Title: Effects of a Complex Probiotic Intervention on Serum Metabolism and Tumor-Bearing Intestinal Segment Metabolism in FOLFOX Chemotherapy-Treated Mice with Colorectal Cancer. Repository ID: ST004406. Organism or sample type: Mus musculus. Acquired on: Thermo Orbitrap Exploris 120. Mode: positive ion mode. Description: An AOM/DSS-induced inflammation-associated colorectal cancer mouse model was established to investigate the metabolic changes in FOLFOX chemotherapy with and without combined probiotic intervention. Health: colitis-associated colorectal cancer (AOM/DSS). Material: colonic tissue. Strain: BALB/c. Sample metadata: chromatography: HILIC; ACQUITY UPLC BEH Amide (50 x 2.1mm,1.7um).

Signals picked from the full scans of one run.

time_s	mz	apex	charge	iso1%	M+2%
181	193.961	2.0e5	-	-	-
181	381.159	1.6e5	-	-	-
181	431.770	1.5e5	-	-	-
181	411.876	1.5e5	-	-	-
181	254.161	1.5e5	-	-	-
181	516.838	1.4e5	-	-	-
181	313.899	1.4e5	-	-	-
181	456.811	1.2e5	-	-	-
181	104.102	1.2e5	-	-	-
181	352.894	1.1e5	-	-	-
181	836.634	1.1e5	-	-	-
182	530.846	2.1e6	-	-	-
182	180.871	2.0e6	-	-	-
182	140.047	2.0e6	-	-	-
182	428.795	1.9e6	-	-	-
182	472.785	1.9e6	-	-	-
182	626.825	1.8e6	-	-	-
182	628.800	1.7e6	-	-	-
182	336.890	1.7e6	-	-	-
182	192.906	1.7e6	-	-	-
182	486.837	1.6e6	-	-	-
182	568.783	1.6e6	-	-	-
182	274.852	1.6e6	-	-	-
182	530.825	1.5e6	-	-	-
182	238.913	1.4e6	-	-	-
182	666.760	1.4e6	-	-	-
182	392.906	1.4e6	1	10	22
182	156.042	1.3e6	-	-	-
182	630.781	1.3e6	-	-	-
182	414.762	1.1e6	-	-	-
182	374.808	1.1e6	-	-	-
182	474.764	1.0e6	-	-	-
182	414.897	9.9e5	-	-	-
182	632.762	9.8e5	-	-	-
182	474.906	9.2e5	1	23	50
182	668.734	9.2e5	-	-	-
182	532.805	8.6e5	-	-	-
182	768.694	8.1e5	-	-	-
182	474.783	7.9e5	-	-	-
182	334.874	7.3e5	-	-	-
182	670.718	7.3e5	-	-	-
182	570.782	7.2e5	-	-	-
182	634.738	6.9e5	-	-	-
182	140.936	6.9e5	-	-	-
182	488.835	6.7e5	-	-	-
182	672.697	6.5e5	-	-	-
182	570.760	6.3e5	-	-	-
182	490.883	6.3e5	-	-	-
182	532.826	5.9e5	-	-	-
182	770.674	5.7e5	-	-	-
182	434.867	5.7e5	-	-	-
182	510.741	5.4e5	-	-	-
182	534.785	5.2e5	-	-	-
182	376.825	5.1e5	-	-	-
182	388.860	5.1e5	-	-	-
182	276.850	5.1e5	-	-	-
182	608.718	4.8e5	-	-	-
182	572.883	4.6e5	1	37	58
182	574.718	4.4e5	-	-	-
182	356.855	4.4e5	-	-	-
182	572.737	4.2e5	-	-	-
182	138.919	4.2e5	-	-	-
182	387.936	4.1e5	-	-	-
182	166.950	4.0e5	-	-	-
182	512.874	4.0e5	-	-	-
182	454.832	4.0e5	-	-	-
182	376.806	3.8e5	-	-	-
182	318.878	3.8e5	-	-	-
182	122.924	3.6e5	-	-	-
182	534.805	3.6e5	-	-	-
182	772.656	3.6e5	-	-	-
182	237.892	3.5e5	-	-	-
182	612.817	3.2e5	-	-	-
182	808.632	3.2e5	-	-	-
182	112.895	3.1e5	-	-	-
182	194.905	3.1e5	-	-	-
182	512.740	3.1e5	-	-	-
182	810.610	3.0e5	-	-	-
182	294.879	2.7e5	-	-	-
182	334.814	2.6e5	-	-	-
182	220.901	2.5e5	-	-	-
182	468.731	2.4e5	-	-	-
182	335.868	2.3e5	-	-	-
182	730.740	2.3e5	-	-	-
182	98.926	2.2e5	-	-	-
182	614.814	2.2e5	-	-	-
182	152.022	2.0e5	-	-	-
182	416.761	1.9e5	-	-	-
182	293.858	1.9e5	-	-	-
182	566.707	1.9e5	-	-	-
182	872.614	1.9e5	-	-	-
182	710.794	1.8e5	-	-	-
182	536.785	1.8e5	-	-	-
182	492.881	1.6e5	-	-	-
182	488.808	1.5e5	-	-	-
182	142.045	1.5e5	-	-	-
182	710.654	1.4e5	-	-	-
182	436.808	1.4e5	-	-	-
182	312.902	1.4e5	-	-	-
182	208.013	1.3e5	-	-	-
182	150.919	1.3e5	-	-	-
182	358.852	1.3e5	-	-	-
182	610.694	1.3e5	-	-	-
182	712.633	1.1e5	-	-	-
182	586.784	1.1e5	-	-	-
182	741.654	1.1e5	-	-	-
183	338.076	6.0e5	-	-	-
183	636.719	4.8e5	1	18	-
183	476.763	4.3e5	-	-	-
183	536.763	3.6e5	-	-	-
183	774.636	3.3e5	-	-	-
183	182.888	3.3e5	-	-	-
183	336.852	3.2e5	-	-	-
183	246.155	2.7e5	-	-	-
183	512.719	2.3e5	-	-	-
183	375.802	2.3e5	-	-	-
183	612.674	2.0e5	-	-	-
183	812.589	2.0e5	-	-	-
183	550.676	1.8e5	-	-	-
183	189.967	1.7e5	-	-	-
183	77.928	1.5e5	-	-	-
183	538.765	1.3e5	-	-	-
183	475.760	1.3e5	-	-	-
183	321.131	1.3e5	-	-	-
183	184.885	1.3e5	-	-	-
183	742.653	1.2e5	-	-	-
183	138.931	1.2e5	-	-	-
183	552.676	1.1e5	-	-	-
183	86.909	1.4e6	-	-	-
183	376.787	1.2e6	-	-	-
183	276.831	8.6e5	-	-	-
183	478.742	6.0e5	-	-	-
183	674.675	5.3e5	1	18	-
183	378.786	4.0e5	-	-	-
183	222.823	2.9e5	-	-	-
183	614.653	2.5e5	-	-	-
183	438.788	2.3e5	-	-	-
183	840.612	2.2e5	-	-	-
183	140.877	1.6e5	-	-	-
183	874.590	1.5e5	-	-	-
183	224.821	1.5e5	-	-	-
183	714.613	1.2e5	-	-	-
183	236.838	1.1e5	-	-	-
184	414.743	1.4e6	-	-	-
184	638.699	1.4e6	1	24	56
184	476.744	1.3e6	-	-	-
184	372.752	9.1e5	-	-	-
184	576.698	8.1e5	-	-	-
184	676.653	6.8e5	1	27	75
184	416.742	6.2e5	-	-	-
184	514.699	6.0e5	-	-	-
184	578.697	4.7e5	-	-	-
184	452.699	4.1e5	-	-	-
184	318.783	3.9e5	-	-	-
184	776.610	3.8e5	1	51	82
184	738.654	3.3e5	-	-	-
184	538.742	3.2e5	-	-	-
184	838.613	3.1e5	-	-	-
184	516.697	3.1e5	-	-	-
184	373.132	3.0e5	-	-	-
184	876.569	2.7e5	1	52	78
184	338.831	2.6e5	-	-	-
184	740.654	2.2e5	-	-	-
184	454.698	2.1e5	-	-	-
184	736.676	1.8e5	-	-	-
184	540.741	1.8e5	-	-	-
184	374.750	1.7e5	-	-	-
184	616.653	1.7e5	-	-	-
184	814.575	1.6e5	-	-	-
184	79.990	1.5e5	-	-	-
184	680.652	1.5e5	-	-	-
184	300.120	1.4e5	-	-	-
184	580.696	1.3e5	-	-	-
184	418.740	1.2e5	-	-	-
184	480.740	1.1e5	-	-	-
184	716.609	1.1e5	-	-	-
184	978.524	1.1e5	-	-	-
185	174.123	7.3e5	-	-	-
185	255.145	2.6e5	-	-	-
185	460.769	1.1e5	-	-	-
185	233.078	1.0e5	-	-	-
185	205.126	5.9e5	-	-	-
185	156.149	5.3e5	-	-	-
185	232.001	1.7e5	-	-	-
185	87.066	1.6e5	-	-	-
185	560.725	1.2e5	-	-	-
185	227.139	1.1e5	-	-	-
186	262.165	3.4e5	-	-	-
186	161.092	3.1e5	-	-	-
186	127.050	2.8e5	-	-	-
186	145.108	2.3e5	-	-	-
186	188.128	2.1e5	-	-	-
186	215.223	1.2e5	-	-	-
187	286.105	5.1e5	-	-	-
187	260.171	3.9e5	-	-	-
187	120.096	3.2e5	-	-	-
187	477.739	3.1e5	-	-	-
187	577.695	1.8e5	-	-	-
187	642.697	1.7e5	-	-	-
187	515.695	1.3e5	-	-	-
